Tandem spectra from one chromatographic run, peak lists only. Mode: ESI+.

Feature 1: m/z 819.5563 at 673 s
strong (>30%): 819.5576
medium (5-30%): 108.0865 115.0734 313.2687 537.2999 538.3073 657.5838 816.5172 816.8360 817.5198 817.5621
weak (<5%): 97.0291 266.2001 815.4878

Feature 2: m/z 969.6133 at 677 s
strong (>30%): 969.6067
medium (5-30%): 115.0756 186.1189 233.1758 302.2086 313.2745 339.2876 353.3051 357.0594 361.0656 512.3041 587.2516 807.5644 808.5519

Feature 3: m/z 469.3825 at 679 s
strong (>30%): 469.3865
medium (5-30%): 140.9837 181.0530 187.0210 187.1399 209.0886 223.0650 267.2163 285.1881 332.1165 341.1940 373.1165 403.1868 466.5168

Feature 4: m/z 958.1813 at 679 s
strong (>30%): 115.0806 117.0912 175.1360 186.1278 206.1358 233.1771 389.2505 447.2887 505.3366 563.3751 737.4947 738.5052 795.5404 796.5440

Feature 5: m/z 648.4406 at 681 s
strong (>30%): 447.2901 648.4413
medium (5-30%): 117.0917 157.1021 175.1293 214.9726 343.2419 389.2513 390.2455 409.2657 409.7684 438.2866 621.4173 645.4832

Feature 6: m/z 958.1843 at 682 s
strong (>30%): 115.0751 117.0917 157.1026 175.1328 186.1247 389.2491 448.2867 505.3375 563.3759 621.4160 622.4330 679.4609 737.4970 795.5405

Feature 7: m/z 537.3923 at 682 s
strong (>30%): 537.3917
weak (<5%): 99.0107 125.1308 131.0288 134.0011 162.9641 170.0739 172.9740 175.0201 185.0075 221.9706 243.0732 269.0742 535.3300

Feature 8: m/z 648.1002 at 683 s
strong (>30%): 648.1049
medium (5-30%): 177.1239 313.1938 380.2440 409.2588 409.7745 438.2888 438.7854 447.2848 467.3021 505.3382 563.3779 583.3795 621.4181

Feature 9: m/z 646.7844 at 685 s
strong (>30%): 117.0901 175.1328 186.1229 351.2253 389.2486 409.2633 438.2916 447.2917 458.3097 467.3054 496.3181 505.3293 563.3759 632.4321

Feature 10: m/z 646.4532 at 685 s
strong (>30%): 115.0767 117.0896 313.1995 380.2467 390.2514 409.2620 438.2886 438.7929 447.2891 448.3002 467.8142 505.3368 561.3578 621.4162

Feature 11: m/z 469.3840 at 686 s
strong (>30%): 469.3831
medium (5-30%): 107.0824 116.9831 129.9888 169.0103 170.9957 174.9929 180.9886 185.2059 197.0289 202.9799 206.0242 265.1404 427.6953

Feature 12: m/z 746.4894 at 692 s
strong (>30%): 495.2635 551.3239 552.3262 607.3884 608.3940 663.4494 664.4531
medium (5-30%): 439.1988 495.3394 496.2656 497.2625 553.3334 609.4010 665.4539

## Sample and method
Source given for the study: environmental samples
Mass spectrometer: maXis
Preparation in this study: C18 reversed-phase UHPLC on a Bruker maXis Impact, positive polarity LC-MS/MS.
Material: bacterial isolate
Setting: cave
Title: Cave Bacteria Metabolic Profiling
